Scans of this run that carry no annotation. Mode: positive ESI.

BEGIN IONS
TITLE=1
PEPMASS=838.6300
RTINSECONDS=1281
184.0217 100
791.6344 6
779.4988 3
778.6100 3
761.5107 2
END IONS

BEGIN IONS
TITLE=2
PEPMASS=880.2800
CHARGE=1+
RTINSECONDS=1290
237.0801 100
238.0807 27
239.0766 23
311.0991 6
163.0611 5
223.0645 4
312.0997 2
313.0963 2
END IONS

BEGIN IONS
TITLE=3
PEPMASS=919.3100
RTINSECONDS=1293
834.7806 100
818.6749 64
860.7434 37
859.7666 37
492.4637 33
833.8806 26
861.7366 23
768.6045 23
769.6820 21
901.6500 18
858.9263 15
493.3057 13
900.7056 12
310.3492 10
845.6849 9
844.7770 8
883.0694 7
833.0963 6
733.6110 5
875.1728 5
305.9773 5
557.2244 5
385.2342 5
748.7078 5
789.3823 5
635.3472 4
693.5291 4
909.4803 4
819.7670 4
857.8346 4
817.8682 4
282.0900 4
672.3309 4
653.5317 4
749.5139 3
841.6284 3
END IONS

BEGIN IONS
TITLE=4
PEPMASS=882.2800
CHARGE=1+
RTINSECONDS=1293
237.0802 100
239.0766 56
238.0809 43
240.0782 10
313.0967 5
163.0610 5
311.0992 4
223.0649 4
241.0730 3
312.0991 2
225.0607 2
END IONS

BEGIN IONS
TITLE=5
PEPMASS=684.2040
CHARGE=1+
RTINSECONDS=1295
341.0188 100
359.0297 62
355.0709 61
221.0850 44
429.0900 37
149.0453 25
225.0436 24
281.0521 19
400.9856 16
285.0106 15
239.0958 12
299.0624 10
207.0330 10
266.9996 9
147.0661 8
475.0053 7
223.0644 6
418.9967 3
415.0385 3
295.1047 3
489.0569 2
324.9869 2
END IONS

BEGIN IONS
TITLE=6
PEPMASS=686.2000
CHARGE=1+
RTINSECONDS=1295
341.0186 100
343.0164 97
221.0849 71
361.0270 66
357.0688 61
359.0294 60
355.0709 55
342.0194 54
431.0877 52
149.0453 51
225.0437 33
356.0713 32
360.0306 29
429.0895 24
223.0805 23
430.0908 19
402.9835 19
285.0108 19
281.0516 18
222.0859 17
207.0330 17
239.0954 16
147.0658 16
299.0616 16
227.0397 12
287.0082 12
283.0486 10
266.9999 10
151.0420 10
400.9856 10
477.0032 10
226.0433 9
286.0125 8
282.0525 8
300.0620 7
167.0558 6
END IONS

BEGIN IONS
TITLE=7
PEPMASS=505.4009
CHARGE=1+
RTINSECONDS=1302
505.3954 100
497.1509 69
488.2886 41
487.3419 39
447.3321 36
445.3219 18
353.1581 12
446.3816 9
336.3112 9
469.4061 8
417.2796 7
401.2082 7
330.6862 7
477.3881 6
384.9081 6
453.4236 4
429.3817 4
496.3747 4
222.9765 4
393.0716 4
347.2589 4
489.2857 3
431.2676 3
239.1420 3
475.2997 3
443.2350 3
423.1331 3
420.2215 3
379.3434 3
462.7586 3
428.3907 3
283.2513 3
305.3091 3
149.0786 3
461.3378 3
470.0412 2
END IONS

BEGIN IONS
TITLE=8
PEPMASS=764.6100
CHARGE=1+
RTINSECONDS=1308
184.0600 100
185.0478 28
186.0100 8
640.5504 4
END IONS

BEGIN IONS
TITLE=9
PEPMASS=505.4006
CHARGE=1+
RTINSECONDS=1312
447.2888 100
446.2752 57
163.0155 36
445.2710 23
125.0000 18
336.1769 16
181.0240 15
390.1172 14
419.1793 13
97.9143 13
275.1005 12
257.9393 11
349.9135 11
361.2330 11
210.1114 11
188.1855 11
125.0067 11
END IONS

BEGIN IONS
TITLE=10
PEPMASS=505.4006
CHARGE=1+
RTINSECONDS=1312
447.2644 100
496.8557 68
487.3621 40
488.3857 33
446.2581 28
497.4586 21
353.1862 9
475.3813 7
445.2782 7
415.0355 5
363.0694 5
364.3087 5
181.0383 5
434.2473 4
476.1827 4
335.7724 4
441.6640 4
230.2345 4
408.0837 4
469.3428 4
399.1933 3
459.5184 3
353.7958 3
405.4179 3
377.1571 3
489.2281 3
448.1768 3
451.4550 3
379.3573 2
251.1133 2
165.8773 2
261.2825 2
373.3450 2
470.3813 2
343.7786 2
211.1378 2
END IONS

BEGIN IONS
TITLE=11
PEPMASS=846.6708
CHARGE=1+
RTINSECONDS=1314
788.6225 100
504.3286 15
787.4883 14
661.6225 13
817.2011 10
810.6789 8
828.6105 7
811.6442 6
829.5941 4
183.9870 3
684.6087 3
827.6511 3
506.4344 3
309.3369 3
771.9510 3
505.2745 2
END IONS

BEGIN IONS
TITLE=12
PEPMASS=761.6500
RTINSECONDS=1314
184.0651 100
185.0396 19
742.6679 12
743.6839 5
186.0588 3
761.6459 3
END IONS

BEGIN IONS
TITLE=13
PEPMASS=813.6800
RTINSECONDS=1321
184.0411 100
185.0569 27
795.7454 25
186.0388 8
754.6912 7
753.7253 5
END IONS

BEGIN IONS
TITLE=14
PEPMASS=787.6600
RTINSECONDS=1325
184.0503 100
185.0586 29
769.7773 23
186.0712 10
END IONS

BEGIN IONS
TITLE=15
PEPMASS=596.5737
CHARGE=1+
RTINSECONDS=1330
579.5638 100
578.6064 34
523.5139 28
538.4649 17
467.4643 16
536.4618 11
577.7592 9
537.3801 8
587.4916 7
310.6790 6
511.1929 6
554.5107 5
580.2953 4
337.3315 4
535.3690 4
551.0594 4
293.2213 4
408.4729 4
283.1999 4
484.4187 4
549.5377 4
356.4084 4
355.2385 4
560.8063 3
522.7244 3
514.3058 3
438.3340 3
412.9593 3
470.0055 3
402.3210 3
493.4684 3
367.2057 3
384.4095 3
585.6344 3
563.8193 3
561.5693 3
END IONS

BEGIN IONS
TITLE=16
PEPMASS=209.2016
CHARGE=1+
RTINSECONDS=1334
191.0668 100
182.1526 77
149.0750 59
167.0645 41
152.1371 40
192.2454 28
124.1599 14
153.0847 12
151.0801 9
163.1354 8
168.0663 4
135.1629 3
113.0681 3
109.1392 2
147.1647 2
165.2149 2
114.0727 2
END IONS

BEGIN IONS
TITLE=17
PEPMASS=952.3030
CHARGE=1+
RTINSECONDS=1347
903.2650 100
237.0715 13
902.3181 12
681.2567 4
607.1843 3
311.0910 2
END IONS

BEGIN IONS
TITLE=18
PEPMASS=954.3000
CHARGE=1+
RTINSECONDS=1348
237.0803 100
238.0810 26
239.0770 19
311.0992 6
223.0647 5
163.0612 5
207.0697 4
312.1003 2
313.0966 2
END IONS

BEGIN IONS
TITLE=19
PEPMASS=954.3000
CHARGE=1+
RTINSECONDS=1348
905.3438 100
904.7300 43
237.0897 12
903.6693 6
683.2357 4
238.0916 4
239.0604 2
END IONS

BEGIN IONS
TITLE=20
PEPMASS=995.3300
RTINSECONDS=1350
936.8138 100
977.6091 50
741.4553 43
976.6841 42
935.7481 34
727.4786 29
985.0572 29
964.4977 25
742.7321 23
934.9204 22
519.3278 21
927.8074 21
903.2121 20
828.7221 20
825.5274 17
585.8317 16
960.2354 16
986.5079 16
283.1230 15
844.8264 14
714.6704 13
937.7648 13
938.5504 12
899.8690 12
854.9378 12
852.7267 11
827.6176 11
762.7398 10
848.3090 10
863.6430 10
879.6005 10
648.9629 9
399.2925 9
388.3215 9
638.9893 9
776.9156 9
END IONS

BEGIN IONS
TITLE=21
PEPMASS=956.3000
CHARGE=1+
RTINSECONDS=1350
237.0801 100
239.0767 48
238.0808 43
240.0778 10
163.0610 6
223.0646 5
311.0995 4
313.0965 3
207.0694 3
241.0735 3
225.0594 3
312.0968 2
END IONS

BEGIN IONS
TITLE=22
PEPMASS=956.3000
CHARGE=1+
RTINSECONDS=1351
907.3220 100
906.4589 19
237.0766 6
239.1065 3
238.0923 3
685.2474 3
703.5057 2
END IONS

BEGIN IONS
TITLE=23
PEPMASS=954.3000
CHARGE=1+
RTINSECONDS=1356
237.0802 100
238.0807 25
239.0768 20
311.0989 5
223.0647 5
207.0701 4
163.0608 4
END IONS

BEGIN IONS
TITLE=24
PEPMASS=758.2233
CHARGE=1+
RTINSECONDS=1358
281.0524 100
341.0192 73
299.0629 64
415.0385 56
149.0455 55
221.0853 48
359.0302 45
355.0714 45
225.0439 26
147.0663 19
429.0902 18
344.9778 15
239.0961 13
326.9668 13
207.0332 11
285.0110 10
266.9998 7
400.9857 6
475.0053 6
167.0561 5
503.1104 4
223.0650 4
295.1040 3
184.0738 3
460.9543 2
209.0123 2
END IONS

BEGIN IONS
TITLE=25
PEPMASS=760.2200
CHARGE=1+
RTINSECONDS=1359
281.0521 100
149.0453 80
184.0739 77
341.0190 63
221.0851 61
299.0628 59
282.0526 46
417.0358 39
283.0494 39
359.0298 38
343.0169 36
355.0709 35
415.0379 34
342.0195 33
225.0436 32
416.0388 30
147.0662 26
301.0600 25
300.0630 25
361.0271 23
357.0691 23
356.0713 21
360.0305 21
222.0855 18
239.0957 14
344.9773 12
223.0798 12
326.9663 12
150.0443 12
285.0107 12
207.0329 12
431.0867 11
429.0901 8
430.0909 8
151.0419 8
226.0440 8
END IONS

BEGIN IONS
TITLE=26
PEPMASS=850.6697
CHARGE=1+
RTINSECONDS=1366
184.0207 100
791.6036 3
790.6751 3
564.5657 2
END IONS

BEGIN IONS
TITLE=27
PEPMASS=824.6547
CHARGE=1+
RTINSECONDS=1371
184.0231 100
765.6056 16
764.6141 14
683.6573 3
END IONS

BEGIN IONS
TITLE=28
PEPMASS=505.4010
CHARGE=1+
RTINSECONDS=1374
497.0405 100
487.2934 47
407.4203 31
488.3283 27
445.2875 19
447.2761 16
353.1760 13
336.2079 9
253.1671 8
420.0515 7
461.5507 7
408.4126 5
431.4488 5
385.2962 5
470.3076 5
305.2556 5
446.1052 5
475.3959 4
347.4211 4
211.1377 4
333.4037 4
384.1065 4
387.1857 4
459.4207 4
235.0889 4
239.2066 3
411.3379 3
283.2508 3
393.1826 3
254.1886 3
443.3015 3
319.1181 3
388.8672 3
363.1249 3
269.0608 3
329.3138 2
END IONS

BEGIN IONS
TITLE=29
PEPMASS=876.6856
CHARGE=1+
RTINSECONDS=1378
184.0359 100
693.6355 5
859.7881 5
590.5131 4
817.6284 4
836.6938 4
816.6342 3
837.7504 3
858.6526 2
END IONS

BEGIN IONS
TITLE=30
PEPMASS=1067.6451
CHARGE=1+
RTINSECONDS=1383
899.4587 100
955.5211 96
843.3965 93
787.3340 21
1011.5850 17
END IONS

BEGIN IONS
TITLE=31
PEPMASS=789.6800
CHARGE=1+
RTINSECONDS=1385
184.0518 100
185.0419 25
771.6814 24
186.0430 10
733.3354 3
END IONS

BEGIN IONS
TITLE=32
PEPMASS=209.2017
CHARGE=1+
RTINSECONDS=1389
209.2034 100
191.0897 52
149.0768 41
152.1525 25
167.0680 21
139.1004 20
166.1903 5
135.1713 3
151.1090 3
168.0709 3
181.0717 2
163.1883 2
133.1096 1
END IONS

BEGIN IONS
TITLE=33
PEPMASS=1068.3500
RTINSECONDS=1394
1012.6544 100
787.4755 23
759.6139 20
784.4508 11
956.7845 10
812.7070 7
1011.6393 5
661.5215 5
1017.7079 5
1013.4852 4
809.7914 4
955.8671 4
1009.8591 3
983.7298 3
650.8038 3
757.5562 3
1049.2009 2
1008.7089 2
END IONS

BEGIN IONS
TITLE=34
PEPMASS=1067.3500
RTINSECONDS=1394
1011.6765 100
955.6339 12
811.5186 4
1048.9916 3
925.6482 3
782.6970 2
884.7639 2
835.6935 2
1013.2227 2
END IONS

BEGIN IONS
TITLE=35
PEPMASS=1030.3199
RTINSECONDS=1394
981.3264 100
980.5353 43
979.6736 8
237.1617 5
239.1279 3
238.0387 3
776.6871 2
END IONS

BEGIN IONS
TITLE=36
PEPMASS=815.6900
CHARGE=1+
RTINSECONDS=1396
184.0254 100
185.0172 29
797.6990 27
186.0500 9
796.7708 3
END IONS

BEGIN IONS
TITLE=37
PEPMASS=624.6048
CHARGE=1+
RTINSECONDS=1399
606.6370 100
607.4696 41
566.6803 38
616.0565 28
568.3801 24
297.3054 20
564.5065 18
437.2366 16
567.4203 15
313.3792 11
283.3045 10
387.2887 10
508.3495 10
588.7354 10
454.3819 9
472.3708 9
384.3286 9
382.3514 9
368.3348 8
358.3533 7
279.1952 7
337.3654 7
553.4657 7
448.4048 7
528.9297 7
565.4461 7
307.1713 7
424.4063 7
338.3733 7
487.4837 6
590.5374 6
489.4423 6
224.1125 6
249.2187 6
536.4573 6
434.3751 6
END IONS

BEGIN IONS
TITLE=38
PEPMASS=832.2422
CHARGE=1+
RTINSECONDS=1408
355.0713 100
281.0523 55
221.0852 52
299.0630 34
149.0455 34
341.0191 31
285.0108 24
415.0384 22
359.0304 19
225.0439 16
400.9861 14
239.0961 13
267.0000 13
147.0663 12
344.9787 9
326.9673 8
184.0740 7
207.0331 7
429.0916 4
167.0562 4
418.9974 3
460.9539 3
END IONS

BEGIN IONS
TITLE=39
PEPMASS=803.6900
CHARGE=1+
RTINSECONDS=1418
184.0336 100
785.6424 28
185.0116 26
186.0267 8
803.6819 8
END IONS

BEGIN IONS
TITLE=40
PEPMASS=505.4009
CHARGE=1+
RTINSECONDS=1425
505.3968 100
496.7605 36
487.3867 34
488.3837 29
497.4590 16
445.3636 11
353.2515 10
447.2844 9
407.3305 7
252.9182 7
469.2777 5
460.9700 4
387.2073 4
421.0161 4
420.1118 4
336.1840 4
319.2126 3
267.1022 3
463.1212 3
282.9003 3
313.2507 3
433.8075 2
470.3564 2
401.3694 2
448.3135 2
418.7919 2
299.1730 2
221.9732 2
321.1024 2
284.1702 2
399.7822 2
375.1297 2
307.1363 2
329.1330 2
362.1420 2
370.7034 2
END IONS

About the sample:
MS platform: LTQ Velos ETD
Run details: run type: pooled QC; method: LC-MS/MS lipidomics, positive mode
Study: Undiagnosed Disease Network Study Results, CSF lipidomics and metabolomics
